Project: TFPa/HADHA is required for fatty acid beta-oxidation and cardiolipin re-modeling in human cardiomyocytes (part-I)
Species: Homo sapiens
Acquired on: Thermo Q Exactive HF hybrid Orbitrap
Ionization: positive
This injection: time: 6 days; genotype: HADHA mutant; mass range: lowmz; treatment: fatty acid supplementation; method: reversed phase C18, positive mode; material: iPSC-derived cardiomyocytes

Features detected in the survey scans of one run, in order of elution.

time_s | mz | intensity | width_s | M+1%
3 | 156.1131 | 7.1e5 | 13 | -
20 | 156.1131 | 7.3e5 | 9 | -
20 | 214.0702 | 1.6e5 | 8 | -
22 | 142.0039 | 1.9e5 | 15 | -
22 | 214.1016 | 6.5e5 | 14 | -
22 | 159.0273 | 9.8e5 | 4 | -
22 | 130.0499 | 6.3e5 | 4 | -
22 | 269.0878 | 4.4e5 | 2 | -
22 | 132.0655 | 2.3e5 | 3 | -
22 | 371.2399 | 1.9e5 | 2 | -
22 | 198.8621 | 1.7e5 | 1 | -
22 | 447.3465 | 1.5e5 | 4 | -
23 | 258.1099 | 1.2e6 | 3 | 7
23 | 216.9226 | 4.7e5 | 4 | -
23 | 169.0583 | 2.7e5 | 3 | -
23 | 273.2065 | 2.7e5 | 2 | -
23 | 280.0920 | 2.4e5 | 2 | -
23 | 135.0837 | 1.7e5 | 8 | -
23 | 185.1148 | 8.1e5 | 3 | -
23 | 182.0811 | 4.8e5 | 3 | -
23 | 184.0944 | 3.7e5 | 2 | -
23 | 140.0681 | 2.6e5 | 3 | -
23 | 164.1280 | 2.3e5 | 3 | -
23 | 420.8847 | 2.2e5 | 2 | -
23 | 181.0256 | 2.1e5 | 2 | -
23 | 218.9198 | 1.5e5 | 3 | -
23 | 248.1491 | 1.5e5 | 2 | -
24 | 226.9513 | 1.3e6 | 2 | -
24 | 265.1116 | 1.2e6 | 2 | 12
24 | 229.1546 | 1.2e6 | 2 | 13
24 | 150.0582 | 4.9e5 | 2 | -
24 | 185.1648 | 4.6e5 | 2 | -
24 | 365.3008 | 4.4e5 | 2 | -
24 | 430.9137 | 4.1e5 | 2 | -
24 | 242.9255 | 4.1e5 | 2 | -
24 | 232.1541 | 4.0e5 | 2 | -
24 | 134.1175 | 3.8e5 | 2 | -
24 | 362.9261 | 3.7e5 | 2 | -
24 | 176.0657 | 3.6e5 | 2 | -
24 | 214.1404 | 3.6e5 | 3 | -
